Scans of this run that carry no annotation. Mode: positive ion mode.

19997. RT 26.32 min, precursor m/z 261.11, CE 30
224.22 <1000>
136.40 <298>
107.48 <293>
70.97 <289>
194.03 <287>
63.00 <283>
51.71 <282>
120.81 <269>
70.94 <265>
77.27 <262>
62.84 <258>
80.95 <251>
105.36 <251>
73.59 <247>
111.81 <245>
75.31 <244>
207.48 <243>
62.92 <239>
63.26 <227>
57.30 <221>

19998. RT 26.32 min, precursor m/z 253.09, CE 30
224.20 <1000>
225.09 <968>
225.10 <795>
151.79 <656>
117.82 <632>
68.73 <627>
60.31 <622>
170.24 <615>
55.32 <615>
120.84 <612>
78.37 <596>
66.14 <592>
92.49 <584>
74.86 <582>
224.22 <577>
96.88 <564>
154.37 <555>
228.82 <546>
71.57 <544>
158.66 <536>
65.96 <530>
63.02 <524>

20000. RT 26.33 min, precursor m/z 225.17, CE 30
224.97 <1000>
65.38 <449>
65.33 <406>
68.02 <395>
65.34 <389>
148.86 <376>
65.39 <371>
86.83 <362>
62.82 <349>
65.35 <346>
62.82 <346>
68.00 <346>
77.35 <341>
95.34 <335>
170.26 <334>
55.16 <329>
102.70 <316>
65.42 <314>
110.36 <312>
62.85 <310>
57.00 <295>

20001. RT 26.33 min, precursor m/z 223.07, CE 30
115.27 <1000>
186.58 <910>
80.66 <875>
62.90 <867>
57.73 <811>
102.11 <792>
53.69 <791>
102.11 <736>
54.47 <732>

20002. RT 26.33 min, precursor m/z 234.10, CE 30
68.64 <1000>
224.66 <941>
68.73 <784>
153.40 <760>
224.68 <731>
77.74 <730>
158.57 <729>
68.55 <705>
116.82 <691>
184.49 <690>
115.68 <685>
125.53 <684>
138.78 <628>
55.35 <609>

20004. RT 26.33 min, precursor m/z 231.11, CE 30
225.56 <1000>
225.54 <599>
62.89 <499>
124.48 <486>
62.80 <471>
68.13 <467>
104.35 <463>
77.18 <461>
166.57 <460>
91.63 <458>
73.18 <446>
65.68 <440>
128.84 <432>
65.84 <425>
94.43 <422>
108.50 <419>
62.03 <417>
62.86 <412>
56.60 <407>
74.06 <393>
198.92 <376>
143.10 <372>
58.03 <362>

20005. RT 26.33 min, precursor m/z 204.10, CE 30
68.68 <1000>
68.73 <975>
58.20 <939>
56.64 <861>

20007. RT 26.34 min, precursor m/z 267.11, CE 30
223.91 <1000>
225.10 <931>
63.66 <733>
158.81 <727>
68.78 <722>
91.07 <663>
51.40 <657>
124.91 <646>
73.76 <645>
63.56 <643>
170.57 <634>
60.96 <595>
57.82 <582>
107.28 <579>
62.33 <576>
93.58 <562>
53.37 <515>

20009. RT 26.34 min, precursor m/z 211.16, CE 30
64.99 <1000>
191.89 <995>
67.67 <951>
144.06 <931>
91.07 <908>
110.11 <883>
67.69 <882>
119.38 <881>
73.59 <879>
160.21 <875>
67.67 <872>
73.57 <856>
188.09 <856>
67.51 <850>
67.64 <845>
179.74 <833>
55.27 <826>
150.54 <820>
51.59 <818>
120.99 <818>

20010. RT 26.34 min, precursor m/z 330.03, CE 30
222.83 <1000>
225.09 <789>
75.38 <522>
62.99 <504>
207.99 <490>
71.11 <440>
59.94 <439>
174.60 <421>
142.33 <420>
53.93 <407>
151.55 <402>
133.36 <400>
59.77 <397>

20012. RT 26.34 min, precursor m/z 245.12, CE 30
224.91 <1000>
224.92 <688>
73.76 <599>
81.73 <593>
62.71 <575>
53.08 <574>
137.55 <573>
89.06 <570>
71.55 <564>
77.00 <562>
85.99 <562>
107.32 <555>
72.16 <551>
226.41 <550>
113.28 <542>
152.11 <521>
82.21 <520>
183.08 <515>
77.01 <504>
154.36 <503>
69.07 <496>
62.72 <493>
60.16 <492>
171.60 <492>
64.54 <462>
60.24 <460>
55.96 <444>
54.07 <439>

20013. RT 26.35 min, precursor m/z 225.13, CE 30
78.89 <1000>
173.50 <916>
189.29 <913>
224.90 <905>
81.32 <904>
89.08 <885>
81.22 <865>
65.77 <855>
81.28 <854>
84.69 <789>
71.45 <785>
72.93 <759>
81.65 <719>
65.76 <708>
52.36 <678>
51.58 <677>
80.21 <675>

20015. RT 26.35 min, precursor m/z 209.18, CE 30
84.32 <1000>
174.60 <906>
194.74 <902>
68.10 <897>
62.86 <872>
92.76 <850>
56.45 <846>
77.28 <835>
125.37 <827>
84.38 <817>
74.10 <813>
139.38 <795>
92.39 <791>
184.78 <767>
65.32 <730>
62.94 <727>
52.74 <712>
56.01 <706>
141.77 <690>

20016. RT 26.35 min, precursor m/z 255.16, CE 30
224.16 <1000>
241.53 <729>
63.40 <722>
61.15 <635>
57.27 <626>
66.56 <603>
68.69 <594>
173.80 <591>
64.63 <562>
55.82 <517>

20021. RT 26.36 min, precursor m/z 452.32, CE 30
221.54 <1000>
225.09 <449>
301.48 <415>
74.86 <412>
68.77 <407>
390.76 <392>
187.18 <387>
334.10 <375>
221.56 <364>
301.66 <361>
63.38 <350>
337.15 <346>
319.16 <342>
63.60 <341>
114.03 <333>
314.09 <333>
408.36 <327>
417.71 <325>
71.78 <324>
73.85 <322>
50.62 <317>
134.31 <315>
52.57 <311>
63.52 <310>
67.11 <307>
63.69 <301>

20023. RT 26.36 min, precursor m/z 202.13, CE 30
56.84 <1000>
83.06 <880>
157.03 <863>
96.54 <840>
68.83 <775>
178.76 <766>
143.20 <755>
65.48 <732>
131.74 <716>
70.85 <704>

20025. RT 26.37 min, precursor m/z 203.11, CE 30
84.49 <1000>
166.94 <991>
71.09 <948>
92.31 <945>
112.70 <922>
132.48 <916>
60.85 <910>
59.10 <889>
77.35 <876>
110.31 <849>
54.71 <845>
93.50 <801>
97.33 <796>
57.95 <733>
52.16 <731>
52.63 <721>

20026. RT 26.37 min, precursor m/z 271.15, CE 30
223.83 <1000>
225.09 <658>
90.35 <585>
66.13 <512>
243.47 <511>
56.56 <493>
78.05 <493>
208.06 <483>
114.53 <482>
124.69 <480>
125.48 <470>
55.88 <470>
128.54 <464>
63.11 <460>
66.01 <458>
66.12 <455>
78.79 <447>
70.91 <438>
67.47 <417>

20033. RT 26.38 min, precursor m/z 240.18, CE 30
224.51 <1000>
78.20 <760>
68.87 <751>
76.02 <742>
66.12 <719>
225.09 <689>
197.54 <669>
153.85 <665>
155.62 <658>
73.87 <657>
66.26 <656>
63.27 <647>
142.90 <641>
196.97 <640>
61.20 <625>
171.83 <623>
85.40 <621>
51.83 <608>
61.24 <608>
61.68 <604>
63.61 <580>

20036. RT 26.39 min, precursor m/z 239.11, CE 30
224.89 <1000>
224.88 <555>
102.10 <497>
172.01 <492>
201.20 <470>
77.46 <463>
96.93 <459>
93.70 <454>
65.75 <451>
99.30 <449>
61.65 <448>
172.44 <446>
138.91 <443>
58.64 <436>
71.24 <423>
93.10 <417>
58.86 <414>
63.57 <410>
190.81 <396>

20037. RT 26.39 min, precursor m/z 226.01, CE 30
144.22 <1000>
93.84 <896>
210.29 <857>
88.62 <841>
66.13 <792>
52.97 <750>
74.96 <743>
112.84 <736>
68.72 <731>
203.16 <717>
50.51 <713>
77.73 <691>
58.96 <686>
65.40 <662>
66.09 <655>
66.37 <653>

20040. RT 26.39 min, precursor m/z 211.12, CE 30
63.55 <1000>
185.04 <808>
73.92 <799>
73.76 <793>
63.52 <782>
53.67 <775>
61.21 <774>
87.03 <763>
63.59 <756>
77.33 <743>
60.75 <742>
53.21 <738>
51.88 <734>
63.59 <729>
67.78 <720>
58.86 <699>
65.87 <682>

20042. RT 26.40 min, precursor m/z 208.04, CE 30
68.77 <1000>
68.93 <995>
65.93 <987>
56.71 <956>
126.01 <905>
63.54 <904>
78.00 <899>
111.74 <890>
86.37 <876>
51.20 <855>
64.13 <850>
62.67 <845>
65.11 <815>
88.86 <812>
50.95 <805>
109.78 <804>
63.59 <798>

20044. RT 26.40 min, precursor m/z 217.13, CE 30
171.17 <1000>
78.36 <979>
54.19 <957>
134.91 <920>
79.45 <890>
114.15 <875>
63.60 <871>
86.69 <830>
65.59 <794>
132.36 <791>
65.46 <761>
69.69 <754>

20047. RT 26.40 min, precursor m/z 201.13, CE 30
53.04 <1000>
170.57 <917>
124.17 <900>
52.64 <896>
68.93 <891>
61.83 <836>
51.12 <835>
70.88 <816>
56.40 <797>

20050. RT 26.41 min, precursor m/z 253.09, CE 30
224.21 <1000>
225.09 <889>
68.29 <681>
227.10 <655>
94.68 <640>
71.68 <623>
68.73 <620>
81.66 <609>
54.33 <607>
236.56 <583>
55.59 <567>
88.90 <566>
51.24 <558>

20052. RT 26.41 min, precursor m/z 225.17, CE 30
224.98 <1000>
99.80 <390>
77.43 <387>
152.38 <381>
152.62 <381>
84.55 <353>
55.53 <352>
63.87 <345>
174.86 <342>
181.85 <342>
166.67 <341>
150.41 <341>
62.85 <331>
207.30 <329>
97.27 <325>
134.74 <322>
202.88 <318>
72.25 <318>
78.69 <314>
78.37 <306>
189.90 <301>

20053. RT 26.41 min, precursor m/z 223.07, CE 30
223.18 <1000>
109.18 <967>
79.81 <799>

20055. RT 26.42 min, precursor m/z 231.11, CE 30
224.92 <1000>
172.90 <634>
79.02 <606>
53.38 <580>
119.07 <560>
62.97 <541>
65.73 <508>
61.12 <508>
107.59 <485>
97.08 <484>
92.43 <483>
166.90 <483>
203.02 <479>
63.89 <478>
62.97 <466>
224.91 <455>
136.84 <450>
133.52 <448>
184.60 <448>
68.23 <447>
103.37 <437>
66.11 <424>
100.41 <423>

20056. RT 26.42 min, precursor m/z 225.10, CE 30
68.03 <1000>
186.34 <878>
68.04 <825>
67.99 <803>
60.36 <775>
65.38 <744>
222.56 <741>
50.71 <709>
52.78 <706>
65.31 <703>
81.36 <698>
55.70 <688>
60.34 <688>
90.33 <641>

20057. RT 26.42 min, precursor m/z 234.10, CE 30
224.66 <1000>
224.67 <997>
119.39 <945>
225.09 <906>
81.35 <889>
62.30 <859>
63.50 <833>
98.23 <819>
203.47 <814>
85.90 <813>
63.39 <811>
77.89 <793>
51.27 <791>
80.69 <780>
77.07 <766>
50.97 <748>
70.53 <741>
50.21 <718>

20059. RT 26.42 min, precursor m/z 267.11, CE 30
225.55 <1000>
92.26 <854>
70.16 <838>
70.94 <818>
94.38 <803>
230.80 <782>
67.90 <748>
228.86 <740>
115.26 <708>
102.10 <705>
76.15 <705>
68.02 <702>
126.98 <688>
75.92 <674>
218.34 <661>
147.95 <650>
62.91 <613>
66.79 <561>

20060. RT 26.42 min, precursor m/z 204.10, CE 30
94.80 <1000>
63.13 <893>
68.79 <887>
77.94 <883>
118.16 <868>
62.55 <817>
71.64 <817>
61.06 <806>
77.13 <801>
57.98 <772>
60.10 <764>
53.47 <744>
159.50 <736>
99.62 <735>
104.10 <714>
125.54 <714>
68.74 <703>
77.86 <671>
51.58 <591>

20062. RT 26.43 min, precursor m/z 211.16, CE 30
65.44 <1000>
71.05 <922>
68.14 <779>
86.37 <753>
98.65 <737>
155.36 <727>
60.58 <711>
77.34 <688>
80.68 <675>
99.58 <668>
133.61 <664>
57.30 <662>
138.33 <658>
153.62 <657>
62.99 <567>

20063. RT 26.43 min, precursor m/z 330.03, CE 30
225.15 <1000>
219.68 <474>
54.10 <423>
62.84 <417>
294.56 <404>
175.26 <377>
191.81 <372>
65.36 <359>
145.67 <355>
65.18 <354>
274.11 <350>
86.86 <347>
62.80 <346>
65.48 <344>
64.29 <329>
53.32 <321>

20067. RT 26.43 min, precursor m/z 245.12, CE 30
224.91 <1000>
171.99 <600>
94.13 <576>
102.36 <561>
161.86 <545>
241.60 <534>
67.98 <533>
224.92 <532>
220.11 <531>
151.53 <528>
68.82 <518>
64.19 <517>
113.09 <513>
62.92 <513>
80.41 <508>
127.30 <495>
65.43 <492>
65.28 <489>
103.58 <469>
90.71 <465>
65.27 <459>
56.89 <458>
95.11 <450>
85.27 <443>
91.70 <423>

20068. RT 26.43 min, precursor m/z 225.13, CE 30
102.10 <1000>
62.81 <919>
64.81 <914>
150.43 <896>
70.86 <879>
62.77 <878>
148.57 <877>
65.41 <865>
62.82 <864>
85.22 <832>
77.17 <828>
105.90 <828>
92.18 <813>
69.31 <794>
128.33 <787>
54.36 <775>
171.18 <745>
65.43 <726>
73.87 <718>
189.97 <717>

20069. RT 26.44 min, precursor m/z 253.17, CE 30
225.09 <1000>
224.20 <891>
74.28 <733>
52.01 <669>
74.59 <669>
71.52 <665>
68.68 <652>
147.23 <647>
67.13 <621>
68.57 <612>
68.67 <612>
64.49 <606>
224.21 <605>
71.70 <602>
104.33 <594>
90.21 <589>
81.73 <588>
80.56 <575>
54.30 <548>
74.64 <546>
86.96 <544>

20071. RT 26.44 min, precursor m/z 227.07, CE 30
225.39 <1000>
81.81 <544>
179.71 <513>
103.76 <510>
51.73 <505>
77.02 <488>
218.42 <477>
74.03 <448>
211.23 <438>
115.49 <437>
209.38 <430>
71.81 <427>
59.29 <420>

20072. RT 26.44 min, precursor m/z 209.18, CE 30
73.96 <1000>
70.95 <938>
131.59 <870>
83.90 <839>
160.22 <817>
174.74 <811>
53.67 <750>
87.33 <734>
77.16 <729>
85.01 <714>
105.58 <707>
72.63 <701>
65.34 <687>

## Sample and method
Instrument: Thermo Q Exactive HF-X Orbitrap
Run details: run type: pooled QC; method: reversed phase C30, polarity switching; sec fraction: QC Pool; material: Blood (plasma); chromatography: Reversed phase; Thermo Accucore C30 (150 x 2.1 mm, 2.6 µm)
Study: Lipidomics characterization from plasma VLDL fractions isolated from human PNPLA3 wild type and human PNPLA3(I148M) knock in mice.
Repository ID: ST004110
